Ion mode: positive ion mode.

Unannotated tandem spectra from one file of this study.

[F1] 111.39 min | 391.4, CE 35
- dominant [> 50 %]: 391.2, 376.9, 347.0
- major [15–50 %]: 373.2, 379.6, 347.9, 346.0, 335.4, 277.1, 339.7, 372.5, 368.0, 362.9, 327.0, 307.2, 382.1, 331.1, 332.9, 317.6, 365.6, 266.0, 386.3

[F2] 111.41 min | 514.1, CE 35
- dominant [> 50 %]: 380.1
- major [15–50 %]: 334.1, 274.1, 247.9, 303.9, 379.4
- minor [4–15 %]: 206.0, 260.0, 453.2, 286.0, 468.2, 454.1, 262.0, 290.0, 438.1, 199.9, 485.7

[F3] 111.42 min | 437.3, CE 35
- dominant [> 50 %]: 303.2
- minor [4–15 %]: 273.1

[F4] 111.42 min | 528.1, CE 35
- dominant [> 50 %]: 468.3, 394.1
- major [15–50 %]: 393.2
- minor [4–15 %]: 509.2, 333.9, 510.1, 415.4, 383.8, 324.1, 467.3, 391.7, 399.7, 456.0, 382.0, 485.7, 453.3, 469.5, 411.2, 407.8, 517.1, 410.1

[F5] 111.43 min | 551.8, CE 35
- dominant [> 50 %]: 533.3, 534.5
- major [15–50 %]: 381.4, 491.1, 492.4, 480.2, 490.3, 424.3, 438.6, 542.4, 477.5, 440.8, 317.1, 402.7, 469.4, 511.4, 404.4, 539.1
- minor [4–15 %]: 494.6, 493.1, 384.2, 522.8

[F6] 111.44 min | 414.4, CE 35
- dominant [> 50 %]: 370.8, 396.0, 344.6
- major [15–50 %]: 357.9, 369.9, 414.4, 397.2, 327.0, 391.0, 359.0, 375.8, 304.0, 405.1, 388.8, 355.6, 326.0, 387.1, 351.1, 394.8, 380.1, 158.9, 350.0

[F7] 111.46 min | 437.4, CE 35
- dominant [> 50 %]: 303.2
- minor [4–15 %]: 273.0, 304.1

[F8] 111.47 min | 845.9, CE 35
- dominant [> 50 %]: 834.5, 658.9, 828.3
- major [15–50 %]: 766.4, 591.4, 827.2, 681.0, 802.6, 730.5, 833.6, 835.3, 662.8, 549.0, 696.7, 727.5, 661.9, 613.9, 714.3, 661.1, 718.3, 775.7, 533.3

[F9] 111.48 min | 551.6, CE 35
- dominant [> 50 %]: 533.3
- major [15–50 %]: 365.1, 487.0, 534.2, 536.9, 475.5, 327.1, 438.2, 433.2, 298.5
- minor [4–15 %]: 421.2, 421.9, 403.2, 307.1, 506.3, 419.5, 372.1, 494.6, 264.9, 318.7, 273.1, 477.6

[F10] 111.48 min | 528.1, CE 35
- dominant [> 50 %]: 468.2
- major [15–50 %]: 394.1
- minor [4–15 %]: 391.3, 393.4, 509.5, 485.3, 510.3, 483.4, 260.0, 467.2, 334.0, 484.4

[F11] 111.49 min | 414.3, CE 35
- dominant [> 50 %]: 396.1, 414.0, 357.7, 371.0
- major [15–50 %]: 388.7, 375.9, 344.1, 370.3, 326.2, 359.0, 327.1, 372.9, 347.2, 266.0, 397.1, 369.2, 287.1, 392.7, 394.8, 321.4, 391.1, 350.2

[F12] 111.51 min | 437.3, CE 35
- dominant [> 50 %]: 303.1
- minor [4–15 %]: 273.1

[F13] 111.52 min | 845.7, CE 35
- dominant [> 50 %]: 827.7, 828.5
- major [15–50 %]: 781.6, 826.8, 830.0, 489.4, 740.0, 833.6, 754.8, 641.8, 693.0, 785.7
- minor [4–15 %]: 549.1, 780.2, 775.5, 711.6, 402.3, 669.6, 803.6, 806.4, 636.4, 662.3

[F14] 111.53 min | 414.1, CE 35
- dominant [> 50 %]: 396.2, 301.1
- major [15–50 %]: 358.0, 395.2, 375.9, 414.1, 370.8, 357.3, 369.8, 279.1, 388.8, 239.0, 393.4, 285.0, 271.1
- minor [4–15 %]: 347.0, 390.9, 412.5, 132.9, 352.8, 341.4, 339.8

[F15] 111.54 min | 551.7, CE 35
- dominant [> 50 %]: 533.3, 534.3, 489.7, 510.1
- major [15–50 %]: 523.3, 417.4, 493.6, 495.1, 551.8, 507.1, 420.1, 367.2, 477.4, 462.0, 507.9, 490.5, 192.3, 474.0, 485.5, 537.0, 424.9, 298.3

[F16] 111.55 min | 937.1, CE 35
- dominant [> 50 %]: 919.5, 921.0, 921.9
- major [15–50 %]: 922.9, 872.9, 895.3, 827.9, 771.9, 715.0, 675.1, 380.0, 702.7
- minor [4–15 %]: 788.4, 662.4, 792.1, 803.4, 783.4, 422.4, 801.9, 769.1, 845.6, 855.0

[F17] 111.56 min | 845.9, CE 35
- dominant [> 50 %]: 828.7, 802.5, 827.6
- major [15–50 %]: 657.8, 602.8, 398.8, 760.5, 778.0, 806.1, 679.6, 469.4, 355.1, 440.1, 839.4, 404.6, 491.7, 570.4, 814.7, 546.8, 555.5, 657.2, 624.4

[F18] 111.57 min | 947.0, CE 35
- dominant [> 50 %]: 834.1, 902.7, 874.5, 836.9, 739.8, 875.1, 935.4, 871.4, 780.0, 872.7, 691.7
- major [15–50 %]: 879.1, 810.4, 877.5, 758.2, 881.0, 933.0, 724.9, 787.2, 758.8, 771.8, 929.5

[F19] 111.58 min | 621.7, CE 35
- dominant [> 50 %]: 604.4
- major [15–50 %]: 603.3, 577.5, 608.3, 602.6, 621.8, 559.0, 307.2, 607.0, 547.3, 471.1
- minor [4–15 %]: 578.4, 537.4, 305.1, 365.3, 475.3, 505.3, 499.9, 488.1, 411.2, 409.2, 411.9

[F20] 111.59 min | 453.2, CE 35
- dominant [> 50 %]: 435.3
- major [15–50 %]: 386.1, 429.7, 393.2, 397.0, 453.1, 363.9, 381.2, 379.2, 412.1, 434.6, 410.1, 391.0, 319.1, 399.9
- minor [4–15 %]: 444.3, 389.0, 362.6, 331.2, 375.8, 427.1, 370.8

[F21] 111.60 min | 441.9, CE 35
- dominant [> 50 %]: 374.5
- major [15–50 %]: 307.4, 375.2
- minor [4–15 %]: 308.1, 423.4, 240.7

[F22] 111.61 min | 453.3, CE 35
- dominant [> 50 %]: 435.0, 436.1, 408.6, 453.1
- major [15–50 %]: 409.9, 319.0, 393.1, 433.1, 390.1, 434.3, 371.1, 393.9, 364.0, 385.7, 365.9, 426.8, 305.4, 442.8, 274.9, 450.9, 397.1, 294.7

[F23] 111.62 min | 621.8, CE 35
- dominant [> 50 %]: 603.3, 604.4
- major [15–50 %]: 611.7, 594.5, 509.0, 476.5, 558.9, 538.3, 562.4, 560.1, 322.8, 565.2, 541.4, 423.3, 469.2, 554.0, 269.1, 296.1, 577.8, 527.9
- minor [4–15 %]: 449.8, 586.4

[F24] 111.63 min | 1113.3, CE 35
- dominant [> 50 %]: 1045.8, 958.9, 951.3, 1050.1, 954.2, 953.1, 959.7
- major [15–50 %]: 939.5, 932.6, 967.4, 1044.8, 929.4, 836.8, 779.6, 878.6, 534.5, 766.4, 1046.7, 1038.1, 879.6, 664.7, 1041.3

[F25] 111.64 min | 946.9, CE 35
- dominant [> 50 %]: 929.1, 933.9
- major [15–50 %]: 932.3, 883.4, 873.4, 864.0, 836.9, 931.7, 804.1
- minor [4–15 %]: 940.2, 930.9, 860.1, 884.3, 380.3, 740.2, 872.4, 685.7, 882.2, 854.6, 927.0, 605.3, 879.5

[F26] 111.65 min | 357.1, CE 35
- dominant [> 50 %]: 286.8, 356.9
- major [15–50 %]: 341.2, 331.1, 315.0, 289.8, 317.0, 269.0, 285.0, 298.2, 345.9, 339.2, 240.9, 313.0, 329.5, 301.2, 351.1
- minor [4–15 %]: 347.8, 283.2, 266.9, 235.2, 245.5

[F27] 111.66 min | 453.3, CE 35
- dominant [> 50 %]: 435.1, 386.5
- major [15–50 %]: 411.7, 381.3, 391.8, 429.6, 318.7, 430.3, 397.2, 396.3, 412.7, 435.8, 378.6, 379.8, 409.0, 428.2, 448.4, 335.2, 236.0, 388.9, 408.2, 393.4

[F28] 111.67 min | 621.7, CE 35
- dominant [> 50 %]: 604.5, 603.2, 612.1
- major [15–50 %]: 578.4, 602.1, 612.9, 576.4, 608.8, 577.1, 547.1, 559.2, 487.0, 549.7, 545.0, 601.2, 489.3, 535.6, 621.6, 434.7, 269.2, 368.9, 419.6

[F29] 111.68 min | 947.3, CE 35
- dominant [> 50 %]: 931.1, 929.2, 883.5, 876.1, 673.6, 832.6
- major [15–50 %]: 739.9, 812.7, 930.0, 882.7, 752.1, 754.4, 410.4, 823.3, 859.1, 926.9, 647.5, 758.7, 789.5, 822.3, 903.7
- minor [4–15 %]: 806.1

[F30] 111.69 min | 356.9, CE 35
- dominant [> 50 %]: 287.0, 357.0, 286.0
- major [15–50 %]: 269.1, 339.1, 284.5, 333.9, 329.1, 331.7, 268.0, 337.2, 348.3, 289.6, 333.2, 298.3, 267.0, 353.4, 345.4, 285.2, 330.8, 351.8, 296.2

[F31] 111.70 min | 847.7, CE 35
- dominant [> 50 %]: 835.6, 832.9, 803.6, 828.6, 829.4
- major [15–50 %]: 830.7, 768.4, 483.3, 645.6, 783.9, 782.6, 776.0, 804.4, 660.5, 542.2, 713.1, 790.1, 592.5, 319.6, 712.3, 522.3, 580.2

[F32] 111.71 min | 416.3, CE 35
- dominant [> 50 %]: 118.9
- major [15–50 %]: 119.8, 295.1, 132.9, 296.2, 277.1
- minor [4–15 %]: 127.0, 278.0, 247.0, 133.9, 279.1, 151.0, 248.2

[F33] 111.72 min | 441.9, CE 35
- dominant [> 50 %]: 374.7
- major [15–50 %]: 307.5

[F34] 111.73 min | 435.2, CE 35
- dominant [> 50 %]: 367.7
- major [15–50 %]: 367.1, 300.9
- minor [4–15 %]: 417.1, 300.1, 418.3

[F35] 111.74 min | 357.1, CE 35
- dominant [> 50 %]: 287.0, 348.0, 312.7
- major [15–50 %]: 286.0, 343.1, 285.0, 307.3, 347.0, 299.2, 334.8, 314.1, 269.0, 339.0, 316.8, 345.0, 351.7, 283.9, 301.1, 315.8, 281.7, 341.2, 329.0

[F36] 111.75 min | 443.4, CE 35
- dominant [> 50 %]: 376.0
- major [15–50 %]: 309.0, 375.4
- minor [4–15 %]: 308.1, 241.9

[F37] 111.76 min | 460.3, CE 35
- dominant [> 50 %]: 415.2
- minor [4–15 %]: 295.2

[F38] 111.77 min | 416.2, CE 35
- dominant [> 50 %]: 118.9
- major [15–50 %]: 295.1, 277.1, 132.9
- minor [4–15 %]: 119.9, 126.9, 279.1, 296.1, 151.1, 247.0, 251.1, 259.1

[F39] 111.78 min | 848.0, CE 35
- dominant [> 50 %]: 830.6, 836.5
- major [15–50 %]: 804.4, 759.9, 833.2, 828.7, 493.3, 432.0, 779.9
- minor [4–15 %]: 733.2, 829.6, 714.5, 578.2, 377.4, 646.1, 838.2, 511.1, 784.5, 554.4, 416.5, 773.4, 433.1

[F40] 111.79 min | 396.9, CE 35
- dominant [> 50 %]: 119.0
- major [15–50 %]: 263.1
- minor [4–15 %]: 378.3, 352.9, 332.2, 379.1, 277.2, 371.2, 388.2, 333.2, 390.7, 339.0, 325.4

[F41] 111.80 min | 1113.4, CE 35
- dominant [> 50 %]: 959.3, 932.8, 1045.8, 1068.7, 973.2
- major [15–50 %]: 1050.5, 951.8, 960.1, 1049.9, 910.7, 991.7, 954.2, 999.1, 759.0, 1046.8, 878.5, 915.5, 861.9, 1093.9, 1097.7, 939.5, 960.8

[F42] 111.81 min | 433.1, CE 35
- dominant [> 50 %]: 415.3, 416.2
- major [15–50 %]: 365.6
- minor [4–15 %]: 414.6, 298.5, 366.2, 320.9, 322.9, 291.7, 358.7

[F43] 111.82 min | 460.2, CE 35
- dominant [> 50 %]: 415.2
- minor [4–15 %]: 295.1, 397.2

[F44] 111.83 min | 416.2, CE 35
- dominant [> 50 %]: 118.9
- major [15–50 %]: 295.1, 119.9, 277.1
- minor [4–15 %]: 132.9, 126.8, 296.1, 246.9, 279.1, 151.0

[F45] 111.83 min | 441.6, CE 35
- dominant [> 50 %]: 374.5
- major [15–50 %]: 307.6
- minor [4–15 %]: 240.5

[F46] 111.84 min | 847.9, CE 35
- dominant [> 50 %]: 833.1, 432.9
- major [15–50 %]: 431.9, 836.2, 830.4, 742.8, 785.6, 835.1, 829.6, 775.8, 609.1, 773.3, 736.2, 631.2, 803.4, 837.5, 768.4
- minor [4–15 %]: 703.5, 333.7, 713.2, 500.5, 654.8

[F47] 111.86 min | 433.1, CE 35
- dominant [> 50 %]: 416.2, 415.2
- major [15–50 %]: 365.6
- minor [4–15 %]: 298.8, 414.5, 358.8, 366.2, 321.0

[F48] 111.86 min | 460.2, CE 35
- dominant [> 50 %]: 415.1
- minor [4–15 %]: 295.0

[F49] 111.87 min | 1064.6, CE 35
- dominant [> 50 %]: 1049.9, 908.5, 940.2, 1062.0, 975.5
- major [15–50 %]: 647.4, 859.7, 653.4, 943.1, 767.5, 916.3, 735.5, 967.4, 654.5, 922.8, 973.8, 976.6, 348.9, 918.2
- minor [4–15 %]: 439.5, 809.1, 566.7

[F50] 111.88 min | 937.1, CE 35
- dominant [> 50 %]: 919.4
- major [15–50 %]: 803.3, 917.0, 802.4, 920.0, 780.5, 923.9
- minor [4–15 %]: 922.3, 669.4, 918.3, 878.5, 921.3, 817.7, 861.6, 868.7, 829.1, 647.5, 926.2, 781.4, 793.7, 523.4

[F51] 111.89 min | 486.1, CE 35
- dominant [> 50 %]: 468.1
- major [15–50 %]: 441.2, 418.8, 320.1
- minor [4–15 %]: 366.2, 426.1, 486.1, 419.7, 469.5, 431.1, 423.3, 442.5, 475.0, 461.7, 377.0, 411.4, 364.1, 323.9, 310.4, 255.8, 439.9, 352.1

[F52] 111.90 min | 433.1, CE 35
- dominant [> 50 %]: 416.2
- major [15–50 %]: 415.4
- minor [4–15 %]: 366.0

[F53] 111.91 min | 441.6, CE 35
- dominant [> 50 %]: 374.6
- major [15–50 %]: 307.5

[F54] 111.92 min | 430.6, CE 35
- dominant [> 50 %]: 359.8, 358.8
- major [15–50 %]: 342.1, 360.8, 343.1
- minor [4–15 %]: 411.8, 340.9, 386.7, 423.4, 421.8, 413.0, 430.6, 344.1, 321.1, 402.9

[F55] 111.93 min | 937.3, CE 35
- dominant [> 50 %]: 919.7
- major [15–50 %]: 803.4
- minor [4–15 %]: 923.4, 921.9, 920.6, 859.7, 669.2, 715.1

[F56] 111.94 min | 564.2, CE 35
- dominant [> 50 %]: 522.3
- major [15–50 %]: 546.3, 412.2, 429.7, 545.6, 488.9, 523.2, 540.7, 521.0, 503.7, 504.3
- minor [4–15 %]: 538.0, 508.0, 472.1, 549.2, 502.7, 519.3, 505.2, 553.5, 431.8, 448.0, 473.5

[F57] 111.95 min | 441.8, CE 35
- dominant [> 50 %]: 374.5
- major [15–50 %]: 307.5

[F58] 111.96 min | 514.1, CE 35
- dominant [> 50 %]: 453.3
- major [15–50 %]: 380.1, 206.1, 304.1, 248.1, 470.9, 379.1, 334.2
- minor [4–15 %]: 333.6, 274.1, 437.7, 285.9, 495.4, 290.3, 470.0, 316.0, 332.0, 260.1, 467.9, 262.1, 319.3, 507.6

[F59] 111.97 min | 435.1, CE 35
- dominant [> 50 %]: 367.5
- major [15–50 %]: 300.5
- minor [4–15 %]: 368.3

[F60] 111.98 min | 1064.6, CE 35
- dominant [> 50 %]: 927.1, 1050.0, 779.6, 970.8
- major [15–50 %]: 995.2, 925.8, 996.0, 912.2, 1046.0, 902.1, 768.5, 1049.2, 521.6, 1047.8, 349.4, 602.1, 772.8, 915.0, 493.3, 601.4
- minor [4–15 %]: 911.4, 936.2

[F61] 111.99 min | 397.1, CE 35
- dominant [> 50 %]: 118.9
- major [15–50 %]: 379.2
- minor [4–15 %]: 263.1, 378.4, 396.7, 370.5, 252.9, 352.7, 338.9, 332.1, 277.2, 367.5

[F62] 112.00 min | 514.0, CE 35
- dominant [> 50 %]: 379.9, 453.2
- major [15–50 %]: 274.0, 334.0, 248.0, 468.4, 304.0, 206.1, 260.0, 470.5
- minor [4–15 %]: 485.8, 469.7, 495.3, 471.1, 200.0, 438.0, 262.1, 446.7, 382.0, 289.9, 261.1, 320.1

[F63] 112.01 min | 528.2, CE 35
- dominant [> 50 %]: 393.9
- major [15–50 %]: 468.2, 334.0, 415.2
- minor [4–15 %]: 259.9, 384.1, 362.0, 229.9, 382.0, 324.2, 304.1, 363.9, 274.1
